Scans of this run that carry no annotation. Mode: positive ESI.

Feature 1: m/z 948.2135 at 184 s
948.2139 54
944.1988 59
943.4058 61
388.1577 112
387.1516 638
369.1441 64
359.1505 54
317.1173 130
316.1126 999
301.1553 87
288.1190 241
286.1038 54
245.0759 173
227.0650 300
217.0788 60
133.0613 55
129.1016 56

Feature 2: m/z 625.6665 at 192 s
624.0325 140
623.0305 782
622.0275 999
559.0173 32
558.0151 66
541.0082 72
540.0056 176
478.9909 29
477.9878 78
475.9922 49
457.9846 15
456.9886 16
455.9855 39
415.9724 33
413.9755 27
395.9641 13
394.9715 13
393.9701 53
373.9645 15
353.9547 14
351.9585 22
331.9536 33
329.9594 12
311.9456 11
290.9265 13
289.9397 16
269.9374 11
245.9340 13

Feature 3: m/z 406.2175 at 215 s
406.2173 999
403.7073 134
403.2050 106
251.0903 62
233.0704 103
133.0869 92

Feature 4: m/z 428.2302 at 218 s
428.2303 999
426.2250 31
425.7252 177
425.2190 158
277.0951 43
262.1234 30
233.0743 31
221.1426 55
196.0863 33
189.0427 31
177.1131 39
174.0748 45
133.0862 61

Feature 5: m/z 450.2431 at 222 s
450.2427 999
448.2356 43
447.7379 158
447.2346 286
425.2237 56
365.1428 28
277.0880 34
262.1219 28
251.0746 44
240.1189 40
233.0712 35
218.0963 30
196.0840 43
177.1102 28
174.0738 33
163.0269 28
133.0860 43
89.0608 42

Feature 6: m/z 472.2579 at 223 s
472.2574 999
470.2563 32
469.7475 115
469.2478 168
284.1357 12
277.0919 15
251.0817 15
240.1084 13
177.1129 18
163.0265 12
144.0769 31
133.0842 31
89.0594 17

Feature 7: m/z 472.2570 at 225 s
472.2566 999
470.2490 40
469.7501 85
469.2504 109
133.0849 44
89.0617 30

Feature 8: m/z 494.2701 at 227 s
494.2698 999
492.7613 9
492.2589 27
491.7627 74
491.2610 117
469.7550 12
469.2480 19
277.0930 10
262.1229 10
251.0763 10
240.1080 7
233.0721 8
218.1007 8
177.1100 24
144.0777 19
133.0868 16
89.0600 20

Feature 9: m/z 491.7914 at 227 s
469.2474 862
277.0969 454
240.1082 458
233.0701 317
218.0976 317
177.1099 458
144.0761 419
133.0869 999
89.0598 889

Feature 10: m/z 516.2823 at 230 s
516.2832 999
514.7789 10
514.2715 26
513.7797 43
513.2726 72
178.1137 10
177.1131 13
144.0741 17
133.0855 23
89.0606 29

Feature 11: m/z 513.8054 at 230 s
133.0853 999
89.0583 696

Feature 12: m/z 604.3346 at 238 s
604.3360 999
602.8243 7
602.3309 10
601.8289 38
601.3271 59
221.1390 5
188.1031 9
177.1114 24
166.0911 22
144.0771 31
133.0848 30
89.0590 13

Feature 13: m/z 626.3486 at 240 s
626.3479 999
624.3420 15
624.0335 184
623.8417 34
623.3373 59
623.0313 634
622.0305 32
559.0207 27
558.0168 8
542.0106 19
541.0082 65
540.0053 24
478.9936 18
477.9885 24
476.9968 14
456.9932 12
455.9884 11
416.9708 12
415.9692 9
413.9764 8
394.9699 11
393.9705 11
188.1043 12
177.1131 17
166.0916 14
144.0775 28
133.0859 28
89.0598 12

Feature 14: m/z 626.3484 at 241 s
626.3469 630
624.3426 20
624.0321 271
623.8426 22
623.3376 44
623.0306 999
622.0283 36
559.0173 43
558.0197 15
542.0107 36
541.0090 90
540.0018 25
478.9891 32
477.9874 25
476.9960 26
475.9914 10
458.9893 11
456.9899 17
455.9839 12
416.9722 10
415.9692 12
413.9764 19
394.9696 13
331.9525 15
177.1130 28
144.0770 19
133.0858 57
89.0596 33

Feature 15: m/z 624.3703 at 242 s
622.0277 999
558.0156 42
541.0085 15
540.0050 110
477.9887 41
475.9931 25
455.9856 20
415.9716 15
413.9756 15
393.9694 21
331.9530 11

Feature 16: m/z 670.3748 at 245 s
670.3740 999
668.3784 20
667.8676 35
667.3646 57
622.0252 21
602.0178 9
507.2716 8
210.1196 12
188.1024 11
177.1111 31
166.0914 27
144.0755 50
133.0848 64
129.1038 9
124.0791 8
89.0612 31

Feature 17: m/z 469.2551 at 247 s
469.2565 718
467.2494 999
447.2368 60
365.1516 70
321.1145 66
277.0954 95
262.1215 62
251.0804 126
240.1081 78
233.0666 97
177.1116 229
166.0888 61
147.0368 59
144.0750 131
140.0307 64
133.0854 369
124.0819 113
89.0620 122

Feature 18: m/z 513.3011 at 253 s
511.6113 108
511.2800 160
481.2630 88
393.2108 141
221.1338 91
207.0544 58
188.1054 57
178.1132 79
177.1102 454
166.0874 107
146.0939 181
144.0767 212
133.0847 999
124.0800 230
111.0747 94
102.0666 318
89.0596 444
73.0319 87
58.0429 120

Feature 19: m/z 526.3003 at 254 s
481.2614 78
437.2355 98
419.2287 77
393.2068 95
349.1811 82
277.0993 60
221.1381 152
199.0922 60
177.1116 461
166.0908 145
155.0981 85
146.0920 243
144.0777 302
134.0873 107
133.0851 999
124.0806 323
102.0674 270
89.0604 475
87.0448 103
80.0558 128
58.0436 114

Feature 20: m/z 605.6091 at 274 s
569.3151 61
525.2883 58
481.2643 61
393.2060 44
349.1819 40
331.1707 46
221.1379 130
210.1163 80
188.1017 106
178.1151 44
177.1115 409
175.0883 54
174.0734 59
168.1062 90
166.0892 270
155.0986 125
146.0931 200
144.0772 292
134.0872 86
133.0855 999
124.0807 400
111.0743 45
102.0675 386
89.0603 645
87.0450 105
80.0549 158
73.0292 109
58.0439 48

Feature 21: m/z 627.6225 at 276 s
625.0310 63
624.0311 241
613.3409 44
569.3120 43
525.2913 47
437.2333 67
393.2059 42
221.1382 121
188.1042 109
178.1151 45
177.1122 407
168.1070 87
166.0909 129
155.0989 75
146.0942 247
144.0766 270
137.0610 59
134.0887 88
133.0861 999
131.0676 66
124.0805 370
117.0902 57
111.0732 42
102.0680 327
89.0603 485
87.0447 112
80.0549 155
73.0291 72

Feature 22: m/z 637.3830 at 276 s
569.3170 67
481.2653 48
437.2350 58
393.2081 56
375.1962 49
232.1316 63
221.1390 135
210.1143 51
190.1196 60
188.1018 138
178.1144 67
177.1120 515
168.1072 89
166.0902 264
155.0986 85
146.0929 212
144.0767 299
137.0624 60
134.0889 57
133.0853 999
131.0692 86
124.0805 350
111.0730 52
102.0676 375
89.0601 560
87.0448 120
80.0554 163
73.0290 72

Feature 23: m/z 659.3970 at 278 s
657.3665 64
525.2888 49
481.2598 49
437.2326 38
393.2057 36
232.1273 41
221.1374 147
188.1032 120
178.1138 37
177.1119 522
175.0956 37
168.1055 105
166.0898 160
155.0985 79
146.0931 190
144.0767 307
137.0629 60
134.0879 59
133.0852 999
131.0689 51
124.0806 399
117.0902 68
102.0674 312
90.0639 41
89.0601 526
87.0446 68
80.0546 119
73.0292 63

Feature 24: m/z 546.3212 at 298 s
481.2602 75
277.0938 91
262.1229 80
251.0764 73
240.1127 93
233.0687 84
221.1348 131
218.0999 80
196.0858 120
177.1117 428
174.0711 96
168.1085 111
166.0897 152
159.0992 70
152.0592 72
146.0942 274
144.0775 110
139.0526 103
137.0627 165
133.0847 999
131.0621 68
124.0802 462
102.0679 533
89.0605 715
87.0452 138
80.0548 229
73.0287 307
58.0432 179

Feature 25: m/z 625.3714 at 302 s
623.0316 257
622.0284 999
558.0175 44
541.0071 23
540.0061 117
477.9883 52
475.9933 27
455.9861 23
415.9716 22
413.9771 22
393.9693 33
351.9601 10
331.9528 17
133.0851 17
124.0801 10
89.0599 10

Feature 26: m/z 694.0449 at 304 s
232.1260 79
221.1374 132
221.1155 57
193.1151 68
188.1045 125
178.1140 79
177.1131 462
175.0842 51
174.0744 63
168.1050 62
166.0906 232
155.1004 141
147.0985 51
146.0941 314
144.0758 209
134.0891 104
133.0857 999
131.0714 64
124.0808 571
115.0734 50
113.0628 63
111.0736 91
102.0678 443
89.0599 529
87.0461 114
80.0554 153
73.0305 116
58.0432 68

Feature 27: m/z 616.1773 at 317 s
616.1761 999
614.1787 63
559.1678 25
558.1681 127
558.0121 46
557.1658 321
555.1630 23
544.1555 12
543.1409 13
540.0071 118
498.1597 12
477.9892 62
475.9930 28
457.9781 11
455.9846 35
415.9646 20
413.9770 31
411.9785 11
393.9717 34
331.9515 13
291.9405 14
177.1092 21
133.0861 20

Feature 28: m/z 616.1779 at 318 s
616.1765 999
614.1832 89
559.1760 18
558.1635 136
558.0151 34
557.1635 405
556.1800 11
555.1647 28
540.0073 87
498.1481 19
477.9934 34
475.9919 19
457.9791 12
455.9904 18
413.9779 18
393.9653 15
351.9654 11
331.9531 18
292.9276 10
289.9447 10
133.0857 30
102.0686 11

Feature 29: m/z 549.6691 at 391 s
495.2562 78
462.2661 107
461.2639 673
451.2296 69
443.2576 133
407.2047 96
394.2066 71
341.3008 318
291.2319 98
247.2043 152
232.1301 64
207.9975 166
194.9999 65
185.0777 80
184.0731 999
177.1117 218
176.9940 62
147.0790 87
133.0839 185
124.0810 106
120.9667 73
104.1069 186
89.0613 212

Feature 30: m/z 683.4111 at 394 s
683.4086 999
681.4103 37
680.8995 41
680.3979 29
617.8668 23
407.2046 23
292.2300 21
291.2342 28
247.2019 32
177.1143 54
166.0886 30
165.0890 32
147.0807 32
144.0766 71
133.0848 67
121.0637 23
89.0608 37

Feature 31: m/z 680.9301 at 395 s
247.2060 999
177.1147 907
166.0910 509
155.1002 564
144.0775 723
133.0905 907
89.0578 625

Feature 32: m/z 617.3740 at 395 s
617.3682 844
614.8585 61
614.3574 89
558.0168 310
540.0053 999
477.9886 365
475.9928 175
457.9813 62
455.9873 192
415.9700 153
413.9769 108
411.9811 43
395.9629 32
393.9705 168
391.9733 41
373.9635 33
353.9569 36
351.9589 54
349.9626 35
331.9510 69
329.9623 34
311.9446 38
291.9381 32
290.9261 39
289.9419 44
247.2029 43
177.1146 46
89.0596 34

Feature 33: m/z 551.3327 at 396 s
551.3289 999
548.8260 66
548.3184 106
247.2040 34
233.0637 30
144.0753 46
133.0864 64
121.0645 41
85.1054 30

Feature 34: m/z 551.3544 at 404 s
551.3546 999
367.3209 65
184.0722 241
168.9586 36
133.0864 39

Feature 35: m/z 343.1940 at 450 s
343.1945 999
337.2053 117
321.2275 79
319.1933 72
281.1035 48
211.0616 51
171.0155 72
141.0228 55
71.9523 74

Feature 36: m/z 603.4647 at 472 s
359.2345 12
358.2304 40
357.2299 223
343.2085 18
341.2290 17
340.2234 203
339.2199 999
322.2134 78
321.2094 370

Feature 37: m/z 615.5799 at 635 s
615.5790 999

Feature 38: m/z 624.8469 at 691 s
623.0310 157
622.0277 999
559.0192 10
558.0188 47
541.0055 19
540.0042 154
477.9892 37
475.9858 16
455.9824 20
415.9688 10
413.9781 22
393.9745 23
351.9533 14
333.9500 12
331.9465 15
292.9273 10
226.9510 57
218.9231 17
216.9207 53
158.9636 53
125.9911 11
90.9773 11

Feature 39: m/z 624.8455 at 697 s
623.0324 154
622.0276 999
558.0179 38
540.9966 11
540.0050 105
477.9888 25
475.9915 15
455.9853 13
413.9745 13
393.9666 13
333.9408 10
289.9426 12
226.9513 73
216.9201 58
158.9619 32
129.9845 10
90.9770 25

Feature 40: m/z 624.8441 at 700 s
623.0307 169
622.0273 999
621.4103 12
558.0151 46
541.0101 22
540.0061 110
477.9870 57
475.9941 26
455.9830 23
415.9720 15
413.9719 22
393.9680 11
351.9602 15
331.9514 13
289.9457 11
286.9942 11
226.9487 72
218.9207 23
216.9208 68
158.9639 41
90.9737 13
84.9654 11
80.9487 13

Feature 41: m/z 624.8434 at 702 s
623.0333 168
622.4227 20
622.0283 999
558.0187 32
540.9929 12
540.0062 120
477.9863 46
475.9938 25
455.9862 18
415.9745 27
413.9776 18
393.9702 34
351.9601 12
331.9535 15
291.9363 11
289.9362 15
226.9496 105
218.9181 24
216.9216 48
158.9641 56
90.9759 26

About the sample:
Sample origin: Homo sapiens
Acquired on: impact
Clinical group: inflammatory bowel disease
Material: intestinal biopsy
